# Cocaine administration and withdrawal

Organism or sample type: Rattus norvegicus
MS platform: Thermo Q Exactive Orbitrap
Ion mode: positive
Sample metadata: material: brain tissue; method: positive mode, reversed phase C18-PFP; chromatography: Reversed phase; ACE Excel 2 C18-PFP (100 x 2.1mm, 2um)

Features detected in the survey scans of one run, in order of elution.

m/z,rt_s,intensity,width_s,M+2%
332.3,185,4.7e4,2,-
610.3,185,4.0e4,3,-
578.7,185,3.6e4,3,-
504.5,185,3.5e4,2,-
980.9,185,8.4e4,4,-
737.9,185,4.1e4,5,-
459.3,185,3.1e4,2,-
600.1,185,3.0e4,2,-
831.8,185,2.8e4,7,-
623.2,185,2.8e4,2,-
820.8,185,2.6e4,7,-
812.8,186,1.1e5,2,-
795.0,186,6.9e4,4,-
730.7,186,4.1e4,2,-
747.3,186,3.7e4,3,-
481.4,186,3.6e4,2,-
859.2,186,3.5e4,5,-
644.7,186,3.5e4,4,-
232.1,186,3.1e4,2,-
273.2,186,2.6e4,5,-
803.6,186,2.6e4,5,-
770.7,186,1.0e5,5,-
817.5,186,6.6e4,5,-
801.9,186,4.9e4,4,-
788.7,186,4.9e4,2,-
931.0,186,4.3e4,2,-
661.1,186,4.0e4,3,-
619.9,186,3.9e4,5,-
824.4,186,2.8e4,5,-
833.7,186,2.8e4,6,-
593.2,186,2.7e4,3,-
774.9,187,9.6e4,4,-
777.1,187,7.0e4,4,-
877.7,187,5.5e4,2,-
614.0,187,3.9e4,4,-
701.9,187,3.8e4,2,-
621.4,187,3.8e4,7,-
658.4,187,3.5e4,5,-
805.0,187,3.4e4,5,-
738.4,187,3.4e4,5,-
674.8,187,2.8e4,6,-
828.8,187,1.2e5,2,-
774.4,187,9.2e4,3,-
732.0,187,9.1e4,3,-
853.7,187,8.0e4,2,-
822.4,187,5.9e4,2,-
596.4,187,3.7e4,2,-
683.0,187,3.6e4,3,-
638.0,187,3.6e4,4,-
997.3,187,3.2e4,2,-
738.8,187,3.0e4,10,-
378.2,187,1.0e5,2,-
763.5,187,9.5e4,5,-
772.3,187,5.3e4,4,-
648.5,187,4.9e4,5,-
172.2,187,4.3e4,26,-
807.8,187,4.2e4,4,-
800.1,187,3.9e4,4,-
619.0,187,3.6e4,5,-
745.8,187,3.3e4,2,-
641.9,187,2.9e4,4,-
879.7,187,2.8e4,4,-
953.8,187,2.8e4,4,-
663.2,188,1.0e5,4,-
638.8,188,9.8e4,5,-
798.2,188,6.9e4,3,-
769.1,188,5.2e4,3,-
818.9,188,5.0e4,3,-
968.5,188,4.8e4,2,-
155.1,188,4.2e4,28,-
628.9,188,4.1e4,3,-
849.9,188,4.1e4,2,-
653.7,188,4.0e4,3,-
610.9,188,3.7e4,4,-
786.0,188,3.4e4,6,-
841.9,188,3.3e4,4,-
796.9,188,3.1e4,8,-
996.3,188,3.1e4,2,-
646.0,188,2.8e4,3,-
878.6,188,2.7e4,3,-
570.5,188,1.2e5,3,-
170.9,188,1.2e5,2,-
692.2,188,7.6e4,1,-
829.7,188,7.1e4,4,-
161.1,188,6.5e4,5,-
737.1,188,6.1e4,3,-
682.1,188,4.8e4,2,-
680.5,188,4.6e4,3,-
907.2,188,4.6e4,2,-
746.6,188,4.5e4,4,-
671.6,188,4.1e4,3,-
380.1,188,3.9e4,3,-
637.6,188,3.9e4,4,-
565.2,188,3.8e4,2,-
839.3,188,3.8e4,6,-
850.9,188,3.8e4,4,-
622.0,188,3.7e4,6,-
835.1,188,3.6e4,5,-
840.6,188,3.6e4,5,-
567.5,188,3.6e4,2,-
